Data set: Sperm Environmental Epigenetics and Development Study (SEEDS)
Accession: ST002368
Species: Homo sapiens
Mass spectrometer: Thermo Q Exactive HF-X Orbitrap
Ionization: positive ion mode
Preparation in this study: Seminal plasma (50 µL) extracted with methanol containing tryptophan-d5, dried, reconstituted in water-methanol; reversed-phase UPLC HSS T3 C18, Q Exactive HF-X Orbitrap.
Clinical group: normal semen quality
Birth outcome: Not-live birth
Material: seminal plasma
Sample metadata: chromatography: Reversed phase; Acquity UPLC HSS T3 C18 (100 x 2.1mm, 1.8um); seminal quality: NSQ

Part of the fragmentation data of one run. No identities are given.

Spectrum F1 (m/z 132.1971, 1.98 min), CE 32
Low, 0-5% at m/z 87.0995.
Top, 50-100% at m/z 86.0965.

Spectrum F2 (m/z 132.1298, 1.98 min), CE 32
Low, 0-5% at m/z 87.1002.
Top, 50-100% at m/z 86.0965.

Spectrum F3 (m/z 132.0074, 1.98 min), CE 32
Top, 50-100% at m/z 86.0964.

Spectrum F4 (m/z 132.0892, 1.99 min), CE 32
Top, 50-100% at m/z 86.0964.

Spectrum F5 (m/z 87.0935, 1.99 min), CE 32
Mid, 5-20% at m/z 61.0784.
High, 20-50% at m/z 53.0024, 54.0058, 70.0733.
Top, 50-100% at m/z 69.0701.

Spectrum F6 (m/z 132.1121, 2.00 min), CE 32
Top, 50-100% at m/z 86.0965.

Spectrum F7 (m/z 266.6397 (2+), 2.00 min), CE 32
Mid, 5-20% at m/z 130.0498.
High, 20-50% at m/z 70.0653, 72.0809, 102.0551, 112.0870, 304.1615, 367.2091.
Top, 50-100% at m/z 84.0445, 183.1131, 286.1509.

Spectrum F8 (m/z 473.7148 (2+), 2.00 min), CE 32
High, 20-50% at m/z 70.0652, 88.0394, 186.1235, 227.0650, 445.2400, 456.1935.
Top, 50-100% at m/z 129.1023, 133.0608, 244.0934, 703.3387.

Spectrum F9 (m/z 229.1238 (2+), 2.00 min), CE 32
High, 20-50% at m/z 56.0497, 166.0606, 230.9977, 356.1913.
Top, 50-100% at m/z 74.0601, 84.0444, 110.0721, 142.0863, 243.1089, 251.1505.

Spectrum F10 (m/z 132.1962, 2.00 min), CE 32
Low, 0-5% at m/z 87.1002.
Top, 50-100% at m/z 86.0964.

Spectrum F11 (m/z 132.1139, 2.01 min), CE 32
Top, 50-100% at m/z 86.0964.

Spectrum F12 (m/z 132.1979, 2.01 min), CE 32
Low, 0-5% at m/z 87.1002.
Top, 50-100% at m/z 86.0964.

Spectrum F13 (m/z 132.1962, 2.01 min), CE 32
Low, 0-5% at m/z 87.1002.
Top, 50-100% at m/z 86.0965.

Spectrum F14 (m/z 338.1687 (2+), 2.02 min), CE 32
High, 20-50% at m/z 84.0809, 130.0865, 257.1608, 275.1710.
Top, 50-100% at m/z 72.0808, 84.0445, 129.1023, 147.1128, 258.1452, 355.1610.

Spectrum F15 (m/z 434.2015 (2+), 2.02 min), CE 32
Mid, 5-20% at m/z 84.0445, 240.1362, 360.6760, 374.6728, 425.1970, 425.6932.
High, 20-50% at m/z 84.0809.
Top, 50-100% at m/z 110.0715, 129.1023, 434.2017.

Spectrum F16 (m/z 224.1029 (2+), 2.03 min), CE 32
Low, 0-5% at m/z 210.0122, 221.1042.
Mid, 5-20% at m/z 208.0332, 227.0408, 228.0224.
Top, 50-100% at m/z 226.0436.

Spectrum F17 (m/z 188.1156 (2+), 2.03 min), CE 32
Mid, 5-20% at m/z 74.9754, 84.0809, 147.1124, 197.0329.
High, 20-50% at m/z 56.9651, 86.9755, 130.0864, 143.0015.
Top, 50-100% at m/z 161.0122, 179.0228.

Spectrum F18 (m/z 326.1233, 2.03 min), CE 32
Mid, 5-20% at m/z 147.0437, 182.0819.
High, 20-50% at m/z 107.0493, 110.0715, 123.0440, 136.0760.
Top, 50-100% at m/z 165.0548, 280.1179, 308.1127, 326.1202.

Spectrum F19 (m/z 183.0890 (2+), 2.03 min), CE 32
Mid, 5-20% at m/z 72.0810, 85.0286, 86.9899, 120.0527, 136.0762, 148.0481.
High, 20-50% at m/z 124.0477, 244.1544.
Top, 50-100% at m/z 137.0791, 166.0582.

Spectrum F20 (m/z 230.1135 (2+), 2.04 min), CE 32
High, 20-50% at m/z 82.0652, 116.0710, 128.0707, 165.5922, 175.1190, 286.1507, 304.1613.
Top, 50-100% at m/z 84.0446, 110.0595, 156.5873.

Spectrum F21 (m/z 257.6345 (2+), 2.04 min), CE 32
Mid, 5-20% at m/z 130.0500.
High, 20-50% at m/z 70.0654, 72.0809, 102.0551, 112.0873, 286.1510, 304.1617, 367.2088.
Top, 50-100% at m/z 84.0445, 183.1129.

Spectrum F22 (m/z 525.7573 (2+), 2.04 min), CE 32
Mid, 5-20% at m/z 84.0445, 101.0711, 110.0715, 129.1021, 355.1250, 431.2741, 481.2348, 517.2466, 568.3319.
Top, 50-100% at m/z 525.7582.

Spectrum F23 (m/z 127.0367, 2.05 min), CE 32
Mid, 5-20% at m/z 86.0521, 99.0441, 109.0285.
High, 20-50% at m/z 82.0652, 84.0808.
Top, 50-100% at m/z 127.0370.

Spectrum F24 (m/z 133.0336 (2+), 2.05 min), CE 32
Mid, 5-20% at m/z 72.9371, 74.9527, 86.9530, 88.9687, 100.9321, 118.9427.
High, 20-50% at m/z 56.9425, 86.0966, 104.9636.
Top, 50-100% at m/z 87.1001.

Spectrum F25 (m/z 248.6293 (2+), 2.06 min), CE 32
Mid, 5-20% at m/z 112.0871, 176.9828, 193.9869.
High, 20-50% at m/z 70.0653, 72.0808, 157.1096, 203.0480.
Top, 50-100% at m/z 84.0443, 183.1129, 286.1508.

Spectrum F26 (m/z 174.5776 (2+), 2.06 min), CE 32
High, 20-50% at m/z 85.0283, 139.0024, 161.0109.
Top, 50-100% at m/z 84.9598, 100.9911, 116.0705, 128.1068, 146.9957, 160.0142, 165.0070.

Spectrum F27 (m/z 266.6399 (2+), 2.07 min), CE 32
Mid, 5-20% at m/z 112.0870, 130.0498.
High, 20-50% at m/z 70.0652, 72.0809, 102.0553, 304.1609.
Top, 50-100% at m/z 84.0445, 183.1129, 286.1512, 367.2090.

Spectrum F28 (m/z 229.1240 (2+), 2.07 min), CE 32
High, 20-50% at m/z 56.0497, 84.0445, 142.0864, 166.0613, 225.0975, 356.1930.
Top, 50-100% at m/z 74.0601, 110.0715, 243.1090, 251.1501.

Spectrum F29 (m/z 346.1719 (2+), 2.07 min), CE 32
Mid, 5-20% at m/z 84.0446, 105.0660, 127.0863, 142.0862, 215.1032, 390.2075, 478.2443.
High, 20-50% at m/z 72.0812.
Top, 50-100% at m/z 187.1078, 477.2411.

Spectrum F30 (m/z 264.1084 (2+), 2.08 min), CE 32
Mid, 5-20% at m/z 70.0660, 84.0453, 110.0739, 127.0869, 186.1124, 218.1381.
High, 20-50% at m/z 182.1176.
Top, 50-100% at m/z 200.1285, 228.1233, 246.1341.
